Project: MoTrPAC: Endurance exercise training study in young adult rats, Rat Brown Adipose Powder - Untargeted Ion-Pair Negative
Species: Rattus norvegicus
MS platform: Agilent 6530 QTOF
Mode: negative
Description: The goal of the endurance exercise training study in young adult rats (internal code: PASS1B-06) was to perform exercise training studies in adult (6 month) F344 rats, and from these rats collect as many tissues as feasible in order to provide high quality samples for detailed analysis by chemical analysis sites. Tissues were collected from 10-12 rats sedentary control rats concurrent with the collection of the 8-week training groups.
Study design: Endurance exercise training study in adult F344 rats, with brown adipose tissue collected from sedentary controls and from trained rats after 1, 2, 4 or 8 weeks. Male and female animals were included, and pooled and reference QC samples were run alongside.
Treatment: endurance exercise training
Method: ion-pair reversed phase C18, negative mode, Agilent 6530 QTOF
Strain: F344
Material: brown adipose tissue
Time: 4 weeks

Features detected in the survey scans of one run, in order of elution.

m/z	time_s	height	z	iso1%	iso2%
227.195	878	7.3e3	-	-	-
505.331	878	7.2e3	-	-	-
745.448	878	6.3e3	-	-	-
647.308	878	4.3e3	-	-	-
754.502	878	4.3e3	-	-	-
986.214	878	3.2e3	1	53	-
767.429	878	3.0e3	-	-	-
527.314	878	2.9e3	-	-	-
505.244	878	2.4e3	-	-	-
557.413	879	7.5e3	-	-	-
1070.185	879	6.2e3	1	48	-
323.162	879	5.3e3	1	34	-
731.289	879	5.2e3	1	56	-
844.925	879	5.1e3	-	-	-
901.240	879	4.3e3	1	52	-
752.478	879	3.7e3	-	-	-
374.156	879	3.3e3	-	-	-
817.262	879	3.3e3	-	-	-
293.171	879	2.6e3	-	-	-
478.137	879	2.3e3	-	-	-
808.573	880	1.0e4	1	65	-
1155.161	880	4.7e3	1	46	-
569.257	880	3.2e3	-	-	-
280.153	880	3.1e3	-	-	-
554.441	880	2.5e3	-	-	-
565.317	880	2.4e3	-	-	-
611.301	881	4.0e3	-	-	-
494.320	881	3.3e3	-	-	-
979.460	881	3.2e3	1	71	-
506.193	881	2.7e3	-	-	-
199.166	882	1.1e4	-	-	-
900.235	882	1.0e4	-	-	-
393.162	882	9.6e3	1	28	-
1000.281	882	7.9e3	1	59	17
985.211	882	7.9e3	-	-	-
603.291	882	6.9e3	-	-	-
905.991	882	6.5e3	-	-	-
734.394	882	6.0e3	-	-	-
1020.307	882	4.2e3	1	54	-
1064.434	882	4.0e3	1	49	-
600.317	882	3.9e3	-	-	-
825.537	882	3.3e3	1	65	-
578.363	882	2.8e3	-	-	-
316.914	882	2.4e3	-	-	-
1149.411	882	2.2e3	-	-	-
555.334	883	6.6e3	-	-	-
498.251	883	5.3e3	-	-	-
526.303	883	4.7e3	-	-	-
555.292	883	3.3e3	-	-	-
637.342	883	2.4e3	-	-	-
271.222	883	2.3e3	-	-	-
397.216	884	9.9e3	-	-	-
932.446	884	4.0e3	-	-	-
653.244	887	6.5e3	-	-	-
741.810	887	3.1e3	-	-	-
765.244	888	1.1e4	-	-	-
522.302	888	6.0e3	1	34	-
850.222	888	6.0e3	-	-	-
935.199	888	5.1e3	-	-	-
434.238	888	4.4e3	-	-	-
486.876	888	4.2e3	-	-	-
401.899	888	3.9e3	-	-	-
656.832	888	3.4e3	-	-	-
894.946	888	3.2e3	-	-	-
132.924	888	2.9e3	-	-	-
1046.347	888	2.8e3	-	-	-
896.338	888	2.8e3	-	-	-
826.788	888	2.4e3	-	-	-
967.462	888	2.3e3	-	-	-
544.273	889	1.2e4	1	33	-
130.944	889	8.3e3	-	-	-
557.428	889	6.5e3	1	34	-
298.156	889	4.3e3	-	-	-
629.246	889	3.5e3	-	-	-
489.366	889	3.4e3	-	-	-
1005.007	889	3.4e3	-	-	-
570.331	889	2.9e3	-	-	-
1089.994	889	2.3e3	-	-	-
943.461	889	2.3e3	1	65	-
531.273	890	1.2e4	1	33	-
609.257	890	8.7e3	-	-	-
323.189	890	6.1e3	-	-	-
835.050	890	5.7e3	-	-	-
920.026	890	4.3e3	1	29	-
694.232	890	3.5e3	-	-	-
928.291	890	2.8e3	1	58	-
829.295	890	2.4e3	-	-	-
410.237	891	1.2e4	-	-	-
663.293	891	1.1e4	1	38	-
665.095	891	1.0e4	1	24	-
750.073	891	7.5e3	1	22	-
535.241	891	3.7e3	-	-	-
307.194	891	3.6e3	-	-	-
818.501	891	2.8e3	1	66	-
337.185	891	2.7e3	-	-	-
776.453	891	2.7e3	-	-	-
659.343	891	2.6e3	-	-	-
852.585	891	2.3e3	1	83	-
603.350	892	1.1e4	-	-	-
552.332	892	9.2e3	1	32	-
651.376	892	9.0e3	1	43	26
826.470	892	8.9e3	-	-	-
976.307	892	8.6e3	1	40	21
673.358	892	7.3e3	1	48	21
557.385	892	6.9e3	1	36	-
848.452	892	5.3e3	1	55	-
295.228	892	4.6e3	-	-	-
843.313	892	4.1e3	1	49	-
605.246	892	4.1e3	-	-	-
378.157	892	4.0e3	-	-	-
669.297	892	3.7e3	1	55	-
933.429	892	3.3e3	1	55	-
471.215	892	2.7e3	-	-	-
592.301	892	2.7e3	1	37	-
592.252	893	6.3e3	1	50	-
802.469	893	6.1e3	1	40	18
1019.610	893	5.1e3	-	-	-
758.335	893	4.6e3	1	46	-
1013.269	893	2.4e3	-	-	-
388.181	893	2.3e3	-	-	-
492.165	893	2.3e3	-	-	-
677.230	893	2.3e3	-	-	-
531.347	894	1.2e4	1	30	-
751.277	894	1.2e4	1	33	-
561.257	894	1.1e4	-	-	-
836.254	894	8.7e3	-	-	-
929.495	894	7.6e3	-	-	-
921.232	894	5.0e3	-	-	-
1014.470	894	4.5e3	1	50	-
566.332	894	2.6e3	-	-	-
558.292	894	2.5e3	-	-	-
297.244	894	2.4e3	-	-	-
415.354	894	2.2e3	-	-	-
407.188	895	6.9e3	-	-	-
367.217	895	4.5e3	-	-	-
568.310	895	4.4e3	-	-	-
594.298	895	4.2e3	-	-	-
835.512	895	3.5e3	1	56	-
639.410	895	2.7e3	1	43	-
972.370	897	1.2e4	1	56	-
714.297	897	7.0e3	-	-	-
892.517	897	6.9e3	1	70	-
850.469	897	6.7e3	1	55	-
303.233	897	5.7e3	-	-	-
811.514	897	5.6e3	1	45	-
694.234	897	5.2e3	1	40	-
435.211	897	4.6e3	-	-	-
1026.322	897	4.0e3	1	55	-
706.284	897	3.6e3	-	-	-
872.453	897	3.5e3	-	-	-
436.253	897	3.5e3	-	-	-
944.942	897	2.9e3	-	-	-
779.212	897	2.9e3	-	-	-
506.350	897	2.3e3	-	-	-
279.233	898	1.1e4	-	-	-
1002.321	898	5.1e3	1	52	-
827.474	898	5.0e3	1	41	-
483.273	898	4.8e3	-	-	-
953.494	898	4.8e3	1	53	-
280.236	898	3.8e3	-	-	-
482.347	898	3.5e3	1	36	-
485.324	898	3.3e3	-	-	-
1038.470	898	2.5e3	-	-	-
670.234	899	1.1e4	1	35	-
526.293	899	1.0e4	-	-	-
1148.651	899	1.0e4	1	67	24
775.275	899	8.9e3	1	37	-
860.254	899	8.7e3	1	39	-
755.211	899	7.0e3	1	33	-
1128.588	899	6.3e3	1	59	-
687.324	899	6.2e3	1	36	-
684.350	899	5.5e3	1	40	-
1001.563	899	4.8e3	1	67	-
840.188	899	4.4e3	-	-	-
945.230	899	3.9e3	1	44	-
411.244	899	3.6e3	-	-	-
986.607	899	3.1e3	1	60	-
1030.208	899	3.0e3	-	-	-
854.501	899	2.8e3	1	54	-
446.287	899	2.7e3	-	-	-
925.166	899	2.5e3	-	-	-
741.244	900	1.0e4	1	36	-
1114.622	900	1.0e4	-	-	-
653.291	900	9.4e3	-	-	-
826.222	900	6.3e3	1	29	-
911.199	900	3.8e3	-	-	-
528.307	900	3.6e3	-	-	-
1094.558	900	3.2e3	-	-	-
977.563	900	2.6e3	1	66	-
996.176	900	2.4e3	-	-	-
455.268	900	2.3e3	-	-	-
557.362	901	1.1e4	1	40	18
655.421	901	1.0e4	1	49	15
543.307	901	6.3e3	-	-	-
1175.599	901	5.6e3	1	55	-
1104.586	901	5.5e3	1	57	-
540.331	901	5.2e3	1	32	-
620.358	901	4.9e3	-	-	-
546.284	901	4.0e3	1	31	-
1121.676	901	3.0e3	-	-	-
1074.318	901	2.5e3	1	53	-
1189.566	901	2.3e3	-	-	-
558.286	902	7.4e3	-	-	-
646.234	902	7.1e3	-	-	-
1097.678	902	7.0e3	-	-	-
1080.587	902	6.6e3	1	64	-
731.211	902	4.2e3	1	29	-
1165.568	902	3.5e3	1	55	-
386.237	902	3.0e3	-	-	-
660.349	903	1.2e4	1	37	10
758.423	903	6.0e3	1	50	-
504.309	903	4.8e3	-	-	-
830.500	903	3.7e3	1	53	-
544.288	903	3.3e3	-	-	-
564.333	903	2.8e3	-	-	-
816.486	903	2.5e3	-	-	-
816.188	903	2.4e3	-	-	-
494.328	903	2.3e3	-	-	-
921.231	904	1.1e4	1	27	11
858.532	904	9.8e3	1	50	19
271.228	904	7.4e3	-	-	-
1006.209	904	7.2e3	1	35	-
349.206	904	4.4e3	-	-	-
447.216	904	4.2e3	-	-	-
1091.186	904	4.1e3	1	39	-
943.510	904	3.8e3	1	43	-
1176.164	904	3.0e3	1	37	-
604.361	905	7.3e3	-	-	-
496.263	905	7.0e3	-	-	-
251.202	905	6.9e3	-	-	-
496.232	905	6.9e3	-	-	-
1116.637	905	6.4e3	1	51	-
424.178	906	1.2e4	1	33	-
852.237	906	8.5e3	1	31	-
433.237	906	8.2e3	1	33	-
1050.320	906	8.1e3	1	49	-
679.306	906	5.7e3	-	-	-
568.252	906	5.4e3	-	-	-
937.215	906	5.1e3	-	-	-
975.497	906	4.3e3	1	66	-
608.343	906	4.3e3	-	-	-
447.251	906	3.1e3	-	-	-
1107.168	906	2.9e3	-	-	-
472.303	906	2.7e3	1	38	-
307.195	907	1.1e4	-	-	-
647.321	907	6.9e3	-	-	-
567.289	907	4.4e3	-	-	-
611.273	907	3.3e3	1	45	-
1022.193	907	3.1e3	-	-	-
464.278	907	2.3e3	-	-	-
631.336	908	1.2e4	1	43	9
628.361	908	6.0e3	1	40	-
1076.654	908	5.2e3	1	42	-
765.469	908	3.0e3	1	43	-
919.509	908	2.5e3	-	-	-
716.312	908	2.3e3	-	-	-
897.232	909	9.5e3	1	37	8
982.209	909	6.1e3	-	-	-
1052.654	909	5.7e3	1	59	-
639.328	909	5.6e3	-	-	-
1067.186	909	5.1e3	1	39	-
834.532	909	4.8e3	-	-	-
573.424	909	4.6e3	1	33	-
636.352	909	3.9e3	1	48	-
1152.164	909	3.7e3	1	33	-
1137.631	909	3.6e3	1	66	-
367.232	909	3.6e3	-	-	-
569.321	909	2.7e3	-	-	-
480.307	909	2.3e3	-	-	-
607.262	910	7.7e3	-	-	-
473.231	910	5.7e3	-	-	-
629.244	910	3.9e3	-	-	-
316.921	910	2.8e3	-	-	-
714.221	910	2.7e3	-	-	-
592.325	910	2.4e3	-	-	-
572.304	911	7.1e3	1	32	-
486.876	911	6.4e3	-	-	-
509.155	911	6.1e3	1	26	-
594.133	911	5.7e3	1	26	-
656.832	911	5.7e3	-	-	-
679.110	911	4.8e3	1	36	-
297.244	911	3.7e3	-	-	-
849.065	911	3.5e3	1	23	-
656.367	911	2.8e3	-	-	-
574.333	911	2.7e3	-	-	-
1081.719	911	2.3e3	-	-	-
594.267	912	7.2e3	1	32	-
571.854	912	6.5e3	-	-	-
470.263	912	5.9e3	-	-	-
741.809	912	5.0e3	-	-	-
764.089	912	4.3e3	-	-	-
826.787	912	4.2e3	-	-	-
679.248	912	3.9e3	-	-	-
911.764	912	3.7e3	-	-	-
996.743	912	3.5e3	-	-	-
764.224	912	2.9e3	-	-	-
141.017	912	2.9e3	-	-	-
934.044	912	2.6e3	-	-	-
502.294	913	8.0e3	1	34	-
438.269	913	7.4e3	1	43	-
401.899	913	6.1e3	-	-	-
231.944	913	3.7e3	-	-	-
570.325	913	2.7e3	-	-	-
593.305	913	2.4e3	-	-	-
425.258	914	8.4e3	1	31	-
716.257	914	7.8e3	1	31	-
648.250	914	7.7e3	-	-	-
549.320	914	6.7e3	-	-	-
461.322	914	5.1e3	-	-	-
801.234	914	5.0e3	-	-	-
458.349	914	4.9e3	1	42	-
886.213	914	4.8e3	-	-	-
733.227	914	4.5e3	-	-	-
692.315	914	4.0e3	1	45	-
971.189	914	3.8e3	-	-	-
719.275	914	3.3e3	-	-	-
386.195	914	3.1e3	-	-	-
543.325	914	2.9e3	-	-	-
713.354	914	2.8e3	-	-	-
383.222	914	2.7e3	-	-	-
1056.165	914	2.7e3	-	-	-
862.268	914	2.6e3	-	-	-
940.624	914	2.6e3	-	-	-
903.182	914	2.4e3	-	-	-
668.314	915	1.2e4	1	32	-
753.293	915	9.4e3	1	25	-
838.269	915	8.4e3	-	-	-
687.385	915	4.8e3	-	-	-
923.246	915	4.7e3	-	-	-
818.205	915	3.9e3	-	-	-
665.341	915	3.5e3	-	-	-
662.367	915	2.8e3	-	-	-
62.987	915	2.8e3	-	-	-
1093.201	915	2.7e3	-	-	-
161.094	915	2.4e3	-	-	-
545.281	915	2.3e3	-	-	-
924.370	916	8.4e3	1	50	19
973.626	916	7.1e3	1	67	-
460.283	916	6.6e3	1	42	-
469.285	916	6.2e3	-	-	-
513.311	916	5.1e3	1	33	-
792.188	916	4.2e3	-	-	-
1058.601	916	3.8e3	-	-	-
352.245	916	2.3e3	-	-	-
684.409	916	2.3e3	-	-	-
1078.667	917	1.2e4	1	46	-
534.282	917	9.2e3	1	27	-
622.233	917	9.2e3	1	21	-
1117.563	917	5.6e3	1	45	-
707.211	917	4.9e3	-	-	-
1019.649	917	4.4e3	1	64	-
1163.643	917	3.9e3	1	55	-
645.387	917	3.4e3	-	-	-
515.276	917	3.3e3	-	-	-
1075.692	917	2.8e3	-	-	-
390.312	917	2.5e3	-	-	-
796.550	917	2.3e3	-	-	-
1032.587	918	1.0e4	1	59	19
382.296	918	5.2e3	-	-	-
820.516	918	4.5e3	1	44	-
143.991	918	4.5e3	-	-	-
359.220	918	4.3e3	-	-	-
362.195	918	4.1e3	-	-	-
905.565	918	3.9e3	1	45	-
528.474	918	3.7e3	1	41	-
718.352	918	3.0e3	-	-	-
601.361	918	2.7e3	-	-	-
540.331	919	7.9e3	1	33	-
1134.656	919	6.8e3	1	46	22
721.326	919	3.7e3	1	41	-
353.217	919	3.2e3	-	-	-
1131.681	919	3.2e3	1	70	27
530.303	919	3.0e3	1	40	54
804.536	919	3.0e3	-	-	-
313.177	919	3.0e3	-	-	-
385.271	919	2.9e3	-	-	-
724.302	919	2.9e3	1	45	-
394.182	919	2.4e3	-	-	-
309.205	920	1.1e4	1	27	-
455.410	920	6.9e3	-	-	-
806.502	920	4.4e3	-	-	-
807.507	920	4.2e3	1	48	-
904.566	920	3.5e3	-	-	-
477.391	920	2.9e3	-	-	-
472.232	921	1.1e4	1	30	-
950.386	921	7.1e3	1	45	18
1045.666	921	6.0e3	1	58	29
608.356	921	3.7e3	-	-	-
484.364	921	3.3e3	1	34	-
413.291	922	1.2e4	1	29	-
1004.337	922	1.0e4	1	49	19
281.249	922	9.5e3	1	28	-
982.208	922	8.2e3	1	34	13
351.221	922	7.8e3	-	-	-
1067.186	922	4.5e3	1	41	-
1152.163	922	3.7e3	1	27	-
381.247	922	3.6e3	-	-	-
1094.649	922	3.4e3	1	75	-
487.341	922	2.8e3	-	-	-
1026.318	922	2.5e3	-	-	-
